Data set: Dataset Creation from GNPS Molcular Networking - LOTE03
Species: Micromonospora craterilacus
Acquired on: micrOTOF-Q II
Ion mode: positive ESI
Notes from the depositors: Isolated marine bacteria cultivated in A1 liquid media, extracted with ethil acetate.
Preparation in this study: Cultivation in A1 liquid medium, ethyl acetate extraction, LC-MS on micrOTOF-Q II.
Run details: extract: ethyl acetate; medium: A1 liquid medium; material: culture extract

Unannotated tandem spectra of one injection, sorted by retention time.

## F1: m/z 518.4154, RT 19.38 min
98.094; 14 / 380.331; 37 / 381.340; 11 / 382.347; 31 /
383.350; 12 / 516.389; 100

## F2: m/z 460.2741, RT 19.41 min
91.052; 5 / 105.073; 8 / 107.088; 31 / 111.043; 4 /
119.086; 100 / 120.088; 8 / 135.084; 6 / 281.142; 24 /
282.143; 4 / 415.217; 66 / 416.217; 23 / 460.269; 6

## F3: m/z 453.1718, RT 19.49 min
105.073; 4 / 337.251; 5 / 355.268; 100 / 356.270; 24 /
373.279; 13 / 401.274; 41 / 402.280; 11

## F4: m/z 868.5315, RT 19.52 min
119.085; 23 / 299.244; 9 / 321.241; 9 / 356.273; 12 /
360.150; 16 / 413.252; 15 / 415.217; 100 / 416.222; 76 /
417.213; 19 / 418.237; 13 / 428.320; 18 / 432.232; 51 /
433.255; 29 / 434.252; 26 / 435.255; 12 / 437.198; 38 /
453.191; 11 / 454.317; 18 / 456.250; 9 / 502.306; 10 /
583.318; 10 / 722.484; 23

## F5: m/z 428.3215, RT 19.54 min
91.056; 35 / 95.083; 45 / 98.100; 39 / 100.076; 26 /
105.064; 30 / 110.070; 26 / 264.077; 20 / 271.179; 24 /
272.179; 20 / 294.144; 22 / 297.157; 20 / 322.178; 20 /
328.199; 51 / 329.284; 29 / 348.203; 20 / 354.168; 28 /
355.273; 100 / 356.272; 30 / 373.271; 39 / 410.260; 26 /
426.284; 31 / 428.324; 89

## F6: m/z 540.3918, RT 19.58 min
338.143; 9 / 355.265; 100 / 356.272; 24 / 357.271; 5 /
373.276; 21 / 374.285; 6 / 487.339; 6

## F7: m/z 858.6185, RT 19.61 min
321.262; 4 / 322.264; 4 / 339.272; 10 / 340.274; 11 /
367.268; 11 / 368.270; 11 / 385.277; 20 / 386.281; 18 /
403.288; 12 / 404.291; 11 / 438.327; 100 / 439.331; 99 /
440.333; 23 / 443.284; 5

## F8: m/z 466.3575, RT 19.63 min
105.075; 47 / 117.063; 29 / 121.083; 29 / 288.118; 29 /
302.145; 32 / 323.273; 36 / 338.227; 41 / 340.263; 39 /
344.426; 34 / 373.367; 29 / 385.244; 35 / 390.301; 32 /
393.287; 29 / 411.285; 34 / 412.258; 40 / 415.304; 54 /
428.324; 100 / 429.298; 49 / 430.195; 31 / 437.232; 29 /
449.253; 38 / 464.358; 73

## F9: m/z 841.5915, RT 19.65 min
281.235; 8 / 285.184; 17 / 321.258; 21 / 322.262; 18 /
323.254; 7 / 339.274; 40 / 340.274; 27 / 349.251; 8 /
350.257; 7 / 367.267; 82 / 368.271; 55 / 369.275; 12 /
385.276; 100 / 386.280; 71 / 387.285; 7 / 403.293; 33 /
404.282; 23 / 405.280; 7 / 421.245; 10 / 422.267; 7 /
423.244; 8 / 438.329; 10

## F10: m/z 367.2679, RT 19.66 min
99.039; 28 / 105.069; 100 / 110.056; 28 / 111.079; 54 /
133.089; 32 / 142.088; 28 / 269.198; 26 / 274.118; 28 /
282.214; 31 / 287.188; 32 / 303.240; 48 / 311.235; 35 /
321.248; 81 / 322.238; 34 / 329.255; 96 / 330.269; 29 /
331.242; 30 / 335.248; 28 / 339.264; 48 / 349.265; 58 /
350.212; 44 / 365.275; 32

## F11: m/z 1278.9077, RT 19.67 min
321.260; 6 / 339.271; 13 / 367.268; 16 / 368.272; 4 /
385.277; 34 / 386.280; 7 / 403.290; 10 / 438.326; 100 /
439.329; 26 / 440.330; 4 / 443.282; 100 / 444.284; 11 /
841.593; 9 / 842.594; 4 / 858.617; 17 / 859.622; 9 /
863.573; 21 / 864.572; 5

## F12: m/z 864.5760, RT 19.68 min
299.244; 4 / 339.275; 5 / 365.255; 5 / 372.242; 4 /
385.273; 8 / 409.170; 4 / 427.271; 8 / 428.271; 7 /
438.329; 5 / 443.282; 90 / 444.289; 100 / 445.287; 85 /
446.290; 31 / 447.262; 21 / 449.297; 5 / 849.367; 4

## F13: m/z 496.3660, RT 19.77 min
105.068; 23 / 107.082; 16 / 149.127; 12 / 270.150; 25 /
271.184; 12 / 277.174; 14 / 283.164; 14 / 288.166; 100 /
289.164; 28 / 293.166; 35 / 306.168; 62 / 307.193; 19 /
353.253; 39 / 406.265; 13 / 407.286; 19 / 424.290; 36 /
425.304; 13 / 438.265; 13 / 442.302; 32 / 443.306; 18 /
460.313; 53 / 461.316; 39

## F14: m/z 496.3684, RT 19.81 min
105.067; 10 / 109.097; 9 / 119.089; 13 / 288.156; 36 /
289.165; 11 / 291.177; 11 / 293.166; 13 / 294.177; 14 /
305.245; 7 / 306.171; 20 / 307.178; 16 / 337.130; 8 /
362.198; 7 / 389.259; 10 / 422.274; 7 / 424.274; 10 /
442.302; 25 / 443.313; 8 / 460.322; 28 / 461.311; 15 /
494.209; 8 / 496.370; 100

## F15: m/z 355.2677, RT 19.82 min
105.072; 8 / 107.088; 13 / 109.098; 5 / 117.059; 5 /
121.095; 5 / 133.096; 7 / 261.183; 11 / 283.246; 4 /
296.169; 7 / 296.294; 30 / 298.223; 5 / 303.154; 5 /
319.235; 14 / 321.230; 5 / 324.146; 17 / 325.162; 17 /
327.291; 5 / 335.272; 7 / 337.236; 5 / 338.293; 7 /
353.182; 10 / 355.270; 100

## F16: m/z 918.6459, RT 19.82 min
295.135; 16 / 339.290; 27 / 355.264; 77 / 356.264; 100 /
357.268; 22 / 373.276; 25 / 374.266; 35 / 413.291; 21 /
443.266; 25 / 466.313; 19 / 467.311; 19 / 468.334; 98 /
469.339; 77 / 470.349; 45 / 471.297; 31 / 473.296; 76 /
474.279; 20 / 484.305; 33 / 488.282; 16 / 500.308; 51 /
528.270; 45 / 529.362; 26

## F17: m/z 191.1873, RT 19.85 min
90.037; 7 / 91.050; 85 / 92.058; 7 / 94.062; 38 /
95.084; 26 / 97.958; 12 / 102.050; 29 / 105.068; 100 /
106.147; 8 / 107.082; 32 / 108.045; 33 / 108.951; 10 /
115.050; 21 / 117.074; 54 / 119.071; 58 / 120.099; 18 /
121.097; 23 / 123.018; 25 / 131.086; 13 / 134.070; 21 /
142.062; 32 / 161.139; 20

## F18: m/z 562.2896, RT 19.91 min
95.080; 17 / 104.999; 10 / 105.075; 16 / 107.087; 20 /
109.101; 9 / 118.035; 14 / 119.083; 8 / 122.029; 94 /
164.043; 13 / 287.207; 8 / 297.186; 11 / 307.242; 24 /
317.226; 9 / 335.241; 19 / 353.253; 43 / 354.248; 19 /
357.275; 14 / 363.229; 23 / 381.246; 79 / 382.256; 16 /
399.257; 100 / 400.252; 22

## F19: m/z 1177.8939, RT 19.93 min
339.270; 5 / 357.282; 100 / 358.286; 28 / 375.299; 7 /
785.600; 43 / 786.604; 25 / 787.604; 7

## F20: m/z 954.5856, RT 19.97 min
122.030; 35 / 123.027; 13 / 280.145; 18 / 301.169; 11 /
308.246; 18 / 316.170; 10 / 326.167; 14 / 327.158; 13 /
353.244; 19 / 363.244; 14 / 381.244; 31 / 382.252; 25 /
395.244; 12 / 399.259; 99 / 400.259; 100 / 401.286; 15 /
534.332; 13 / 562.312; 25 / 563.292; 40 / 564.302; 26 /
584.271; 13 / 600.280; 11

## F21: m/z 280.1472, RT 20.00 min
91.055; 100 / 93.029; 17 / 103.052; 98 / 105.065; 83 /
109.007; 27 / 109.852; 33 / 121.030; 48 / 123.025; 21 /
167.103; 62 / 261.821; 25 / 261.944; 35 / 262.123; 19 /
263.158; 87 / 265.159; 85

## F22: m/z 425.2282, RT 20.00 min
266.133; 9 / 280.146; 100 / 281.149; 18 / 308.142; 26 /
425.227; 4

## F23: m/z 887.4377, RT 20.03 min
263.120; 5 / 268.213; 5 / 280.150; 59 / 281.150; 30 /
326.153; 100 / 327.008; 5 / 327.159; 78 / 328.171; 19 /
343.162; 8 / 352.157; 6 / 398.223; 5 / 425.240; 7 /
446.134; 5 / 467.158; 7 / 476.268; 6 / 498.160; 5 /
499.290; 6 / 509.159; 6 / 511.193; 7 / 511.352; 5 /
565.275; 10 / 790.572; 6

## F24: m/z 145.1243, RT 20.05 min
99.013; 28 / 112.029; 100 / 113.031; 54 / 114.003; 5 /
115.045; 23 / 126.035; 28 / 128.037; 23

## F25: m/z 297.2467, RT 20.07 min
91.047; 51 / 97.985; 10 / 105.066; 40 / 106.063; 47 /
107.093; 40 / 108.028; 33 / 111.080; 100 / 120.070; 47 /
121.068; 75 / 141.083; 15 / 147.903; 12 / 254.237; 42 /
257.299; 47 / 265.181; 39 / 278.227; 39 / 282.332; 36 /
283.164; 47 / 295.213; 42 / 295.318; 56

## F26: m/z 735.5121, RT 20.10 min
143.079; 18 / 158.062; 9 / 281.137; 6 / 312.112; 22 /
313.116; 12 / 315.165; 13 / 326.142; 9 / 348.247; 7 /
440.373; 6 / 457.385; 8 / 458.390; 10 / 483.405; 23 /
484.422; 8 / 499.391; 31 / 500.392; 13 / 501.401; 43 /
502.407; 14 / 517.400; 34 / 518.417; 8 / 519.421; 16 /
535.416; 100 / 536.418; 44

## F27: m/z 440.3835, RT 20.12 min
105.072; 4 / 107.091; 4 / 351.303; 17 / 369.320; 100 /
370.325; 26 / 371.327; 5 / 387.329; 51 / 388.334; 11

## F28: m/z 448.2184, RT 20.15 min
105.008; 18 / 105.078; 16 / 107.088; 21 / 122.028; 100 /
133.107; 13 / 268.178; 9 / 281.194; 11 / 285.184; 50 /
305.153; 14 / 312.201; 9 / 339.214; 11 / 371.240; 48 /
372.232; 10 / 397.288; 10 / 413.305; 10 / 414.299; 38 /
415.312; 11 / 428.347; 57 / 429.330; 17 / 433.261; 11 /
446.164; 15 / 446.329; 40

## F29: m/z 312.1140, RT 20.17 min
91.052; 6 / 96.084; 4 / 97.059; 4 / 105.071; 8 /
110.057; 4 / 111.055; 4 / 119.089; 4 / 121.095; 5 /
123.105; 4 / 140.048; 6 / 141.089; 4 / 254.134; 7 /
265.174; 13 / 266.184; 6 / 275.200; 7 / 279.135; 6 /
279.296; 4 / 280.115; 21 / 281.124; 4 / 286.151; 4 /
310.294; 4 / 312.118; 100

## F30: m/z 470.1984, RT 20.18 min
109.097; 6 / 123.085; 8 / 270.146; 19 / 271.150; 13 /
278.121; 7 / 307.166; 100 / 308.174; 19 / 348.192; 12 /
355.263; 6 / 397.306; 21 / 398.361; 6 / 409.185; 6 /
409.324; 6 / 411.253; 5 / 412.227; 6 / 416.335; 6 /
417.261; 6 / 427.192; 6 / 433.361; 7 / 468.215; 6 /
468.313; 6 / 470.196; 18

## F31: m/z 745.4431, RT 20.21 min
285.196; 31 / 294.113; 39 / 321.249; 33 / 326.137; 30 /
329.163; 29 / 343.159; 30 / 355.185; 55 / 357.284; 31 /
379.179; 33 / 382.304; 100 / 389.186; 36 / 401.158; 30 /
415.293; 53 / 443.231; 28 / 448.210; 31 / 459.345; 38 /
499.276; 33 / 539.296; 47 / 577.289; 33 / 736.920; 34 /
743.535; 40 / 745.433; 80

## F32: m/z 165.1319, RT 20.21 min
95.046; 12 / 103.053; 12 / 105.069; 100 / 106.077; 9

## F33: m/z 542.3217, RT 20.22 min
97.066; 15 / 107.090; 15 / 267.181; 11 / 283.122; 19 /
311.110; 13 / 327.195; 16 / 339.137; 12 / 339.277; 15 /
340.158; 17 / 342.164; 22 / 343.093; 34 / 372.182; 12 /
378.197; 11 / 385.176; 13 / 442.353; 14 / 459.344; 27 /
460.352; 24 / 464.291; 100 / 465.301; 30 / 524.273; 12 /
525.334; 12 / 540.262; 11

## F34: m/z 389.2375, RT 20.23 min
91.052; 69 / 101.034; 34 / 105.077; 43 / 107.082; 72 /
114.085; 36 / 280.207; 34 / 287.192; 73 / 298.198; 42 /
299.157; 36 / 310.182; 77 / 327.213; 46 / 328.216; 40 /
329.148; 52 / 331.110; 36 / 335.250; 56 / 341.233; 36 /
343.234; 66 / 345.215; 36 / 355.264; 60 / 369.289; 40 /
374.180; 35 / 387.263; 100

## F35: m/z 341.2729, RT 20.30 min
91.047; 21 / 93.071; 28 / 105.068; 79 / 107.083; 33 /
138.102; 20 / 156.078; 20 / 268.283; 26 / 271.184; 29 /
283.277; 24 / 284.215; 45 / 289.279; 20 / 296.155; 29 /
296.286; 100 / 305.235; 34 / 308.250; 20 / 317.089; 21 /
321.157; 26 / 323.219; 36 / 324.128; 21 / 324.229; 35 /
326.328; 22 / 339.233; 24

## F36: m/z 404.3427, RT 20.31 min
97.070; 40 / 109.107; 62 / 125.148; 34 / 146.059; 56 /
264.079; 44 / 277.182; 34 / 287.157; 84 / 293.243; 81 /
294.254; 59 / 297.242; 41 / 312.192; 48 / 314.143; 49 /
314.271; 53 / 331.263; 79 / 337.260; 48 / 349.283; 63 /
350.280; 47 / 358.297; 43 / 367.288; 100 / 369.264; 57 /
388.289; 34 / 402.290; 37

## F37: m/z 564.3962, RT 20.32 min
268.114; 12 / 293.216; 13 / 299.120; 12 / 317.219; 13 /
335.236; 24 / 336.248; 14 / 353.257; 34 / 355.275; 14 /
357.284; 38 / 371.261; 100 / 372.277; 19 / 373.271; 16 /
414.298; 48 / 415.315; 25 / 417.229; 14 / 439.286; 15 /
482.426; 42 / 495.350; 23 / 496.348; 16 / 513.373; 38 /
531.385; 20 / 549.368; 14

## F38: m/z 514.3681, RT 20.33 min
105.065; 100 / 109.067; 41 / 124.042; 31 / 133.096; 52 /
144.045; 34 / 291.197; 51 / 296.290; 51 / 297.311; 32 /
313.225; 61 / 357.268; 56 / 380.335; 60 / 422.350; 42 /
441.343; 57 / 457.260; 35 / 459.322; 37 / 459.886; 33 /
460.325; 48 / 463.307; 84 / 464.282; 45 / 471.346; 40 /
496.345; 40 / 512.330; 86

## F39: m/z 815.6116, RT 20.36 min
319.246; 6 / 337.255; 10 / 338.259; 6 / 369.283; 80 /
370.286; 48 / 371.287; 7 / 387.294; 100 / 388.300; 66 /
389.299; 12 / 405.306; 22 / 406.308; 15 / 423.316; 5 /
424.328; 6

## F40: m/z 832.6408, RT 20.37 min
337.254; 9 / 338.256; 7 / 369.283; 95 / 370.287; 62 /
371.289; 9 / 387.293; 57 / 388.297; 36 / 389.302; 7 /
405.305; 18 / 406.305; 13 / 423.314; 14 / 424.316; 8 /
440.343; 100 / 441.346; 76 / 442.348; 15 / 445.292; 4 /
816.611; 9

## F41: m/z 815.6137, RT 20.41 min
319.245; 4 / 337.253; 7 / 369.281; 93 / 370.287; 52 /
371.288; 8 / 387.294; 100 / 388.296; 63 / 389.294; 13 /
405.305; 19 / 406.304; 18 / 423.313; 5 / 424.320; 6

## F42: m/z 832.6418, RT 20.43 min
319.244; 6 / 337.253; 9 / 338.259; 8 / 369.284; 91 /
370.286; 52 / 371.291; 10 / 387.294; 55 / 388.297; 32 /
389.302; 5 / 405.300; 17 / 406.310; 10 / 423.315; 11 /
424.321; 6 / 440.341; 100 / 441.346; 69 / 442.347; 15 /
445.298; 5 / 816.614; 8

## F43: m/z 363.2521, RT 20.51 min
105.073; 1 / 111.062; 1 / 119.080; 1 / 259.202; 1 /
285.200; 23 / 286.204; 4 / 287.197; 2 / 288.137; 1 /
303.216; 3 / 327.199; 1 / 345.166; 1 / 345.254; 2 /
346.270; 1 / 361.248; 2 / 363.252; 100

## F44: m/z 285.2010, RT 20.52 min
90.050; 54 / 91.048; 86 / 93.069; 65 / 101.031; 44 /
104.057; 43 / 105.067; 53 / 107.080; 54 / 111.081; 74 /
115.045; 88 / 116.053; 43 / 117.058; 96 / 130.069; 57 /
144.092; 62 / 146.053; 42 / 149.157; 54 / 156.099; 100 /
241.055; 46 / 266.098; 83 / 268.159; 81 / 269.068; 46 /
269.187; 59 / 283.163; 47

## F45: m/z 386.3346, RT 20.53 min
105.066; 18 / 107.086; 17 / 126.040; 11 / 269.214; 9 /
287.235; 21 / 293.249; 23 / 294.270; 14 / 297.276; 11 /
305.254; 84 / 306.256; 14 / 310.975; 10 / 323.262; 100 /
324.268; 25 / 325.257; 13 / 326.162; 12 / 339.195; 11 /
343.228; 8 / 353.222; 8 / 367.274; 12 / 368.241; 27 /
369.278; 56 / 370.262; 20

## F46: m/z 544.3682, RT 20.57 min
105.066; 6 / 123.081; 4 / 337.263; 9 / 338.247; 6 /
355.265; 100 / 356.268; 25 / 357.268; 4 / 373.280; 13 /
400.264; 4 / 483.383; 4 / 492.271; 5 / 507.360; 4 /
524.298; 5 / 529.407; 4 / 542.386; 7

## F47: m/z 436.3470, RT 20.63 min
91.051; 4 / 105.072; 10 / 107.087; 6 / 119.086; 7 /
121.095; 4 / 294.195; 4 / 323.273; 27 / 324.280; 13 /
325.281; 4 / 341.289; 47 / 342.297; 15 / 343.286; 7 /
353.252; 5 / 383.334; 11 / 385.278; 56 / 386.280; 6 /
416.324; 100 / 417.325; 56 / 418.325; 7 / 434.314; 4

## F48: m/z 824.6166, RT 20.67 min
323.273; 11 / 324.275; 6 / 341.284; 14 / 342.286; 10 /
416.320; 100 / 417.324; 49 / 418.328; 9 / 434.333; 50 /
435.332; 28 / 436.337; 6

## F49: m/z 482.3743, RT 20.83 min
99.084; 33 / 105.063; 39 / 130.069; 23 / 144.080; 48 /
268.261; 48 / 280.071; 23 / 283.085; 26 / 285.199; 42 /
309.241; 38 / 314.318; 31 / 322.266; 25 / 335.180; 25 /
414.307; 27 / 419.288; 30 / 427.324; 26 / 435.188; 26 /
447.247; 22 / 448.276; 26 / 465.341; 100 / 466.335; 43 /
480.228; 30 / 480.362; 36

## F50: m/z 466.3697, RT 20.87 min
105.068; 7 / 321.257; 5 / 395.298; 100 / 396.297; 26 /
397.312; 64 / 398.322; 10 / 413.311; 68 / 414.309; 22 /
415.331; 32

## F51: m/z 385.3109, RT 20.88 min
91.055; 8 / 98.005; 9 / 99.032; 8 / 105.068; 27 /
109.093; 10 / 278.115; 11 / 283.271; 8 / 288.214; 8 /
289.162; 11 / 295.265; 11 / 321.250; 11 / 329.352; 15 /
331.223; 15 / 334.261; 8 / 339.271; 24 / 347.305; 14 /
349.280; 12 / 366.207; 18 / 367.306; 100 / 368.302; 32 /
369.298; 36 / 383.288; 16

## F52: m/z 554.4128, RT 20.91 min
355.265; 100 / 356.268; 30 / 357.269; 5 / 373.277; 27 /
374.277; 4

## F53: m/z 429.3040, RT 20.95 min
105.073; 1 / 115.072; 1 / 309.281; 17 / 310.283; 2 /
329.285; 1 / 347.290; 2 / 370.177; 1 / 377.307; 1 /
429.303; 100

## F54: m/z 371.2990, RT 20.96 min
105.070; 5 / 107.084; 11 / 279.209; 4 / 283.267; 100 /
284.275; 17 / 299.213; 5 / 312.204; 9 / 335.285; 9 /
351.302; 13 / 352.309; 9 / 353.267; 10 / 355.251; 5 /
357.119; 4 / 369.310; 11 / 371.300; 12

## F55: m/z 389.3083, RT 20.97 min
91.053; 17 / 95.084; 11 / 105.070; 42 / 107.084; 38 /
109.100; 18 / 119.084; 20 / 128.061; 9 / 267.225; 10 /
279.207; 9 / 335.263; 24 / 336.279; 13 / 337.206; 10 /
341.279; 10 / 351.312; 42 / 352.307; 20 / 353.282; 71 /
354.291; 23 / 369.319; 100 / 370.320; 53 / 371.306; 30 /
372.303; 9 / 387.293; 12

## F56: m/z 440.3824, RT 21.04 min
105.070; 6 / 107.089; 4 / 280.147; 70 / 281.155; 14 /
308.142; 29 / 309.152; 8 / 351.306; 46 / 352.304; 10 /
367.303; 5 / 368.290; 4 / 369.317; 100 / 370.322; 23 /
385.318; 6 / 387.330; 34 / 388.333; 6

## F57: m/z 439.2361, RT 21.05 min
105.065; 11 / 107.082; 5 / 109.107; 4 / 265.080; 4 /
280.145; 100 / 281.150; 30 / 308.142; 43 / 309.152; 7 /
349.296; 9 / 351.302; 31 / 352.312; 7 / 367.308; 23 /
368.299; 4 / 369.315; 82 / 370.320; 23 / 385.313; 22 /
386.314; 12 / 387.328; 22 / 388.313; 5 / 421.323; 4 /
437.275; 13 / 439.241; 13

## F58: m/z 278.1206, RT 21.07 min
94.068; 22 / 95.084; 27 / 96.042; 16 / 101.034; 22 /
103.054; 100 / 104.056; 15 / 105.071; 58 / 115.058; 39 /
117.068; 41 / 121.094; 17 / 128.058; 14 / 130.067; 37 /
143.075; 30 / 146.068; 40 / 147.074; 23 / 149.020; 25 /
149.089; 16 / 150.093; 20 / 259.105; 20 / 276.158; 16

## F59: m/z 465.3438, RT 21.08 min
91.054; 33 / 277.165; 19 / 285.204; 20 / 293.213; 17 /
295.142; 33 / 309.068; 23 / 325.271; 49 / 326.274; 32 /
343.280; 20 / 375.263; 17 / 399.100; 18 / 411.277; 20 /
413.327; 32 / 415.325; 50 / 427.248; 18 / 430.194; 25 /
431.311; 23 / 433.295; 28 / 445.320; 26 / 447.261; 18 /
448.289; 22 / 463.303; 100

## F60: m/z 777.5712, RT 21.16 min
341.210; 25 / 342.216; 7 / 382.237; 4 / 459.349; 100 /
460.351; 40 / 461.351; 7

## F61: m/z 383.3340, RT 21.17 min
105.067; 8 / 283.245; 8 / 341.209; 86 / 342.214; 18 /
349.279; 5 / 365.323; 100 / 366.324; 23 / 367.302; 7

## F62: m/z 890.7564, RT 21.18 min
109.102; 12 / 338.154; 10 / 365.314; 85 / 366.323; 100 /
367.325; 26 / 383.334; 28 / 384.344; 64 / 385.340; 19 /
401.340; 11 / 403.397; 10 / 442.208; 10 / 443.316; 15 /
454.393; 38 / 455.397; 63 / 456.410; 25 / 457.222; 16 /
459.332; 33 / 471.318; 15 / 472.280; 10 / 473.275; 11 /
874.714; 11 / 875.743; 35

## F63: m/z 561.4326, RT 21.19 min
128.106; 4 / 313.233; 5 / 483.400; 100 / 484.409; 29 /
543.420; 52 / 544.420; 16 / 559.293; 5 / 561.434; 28
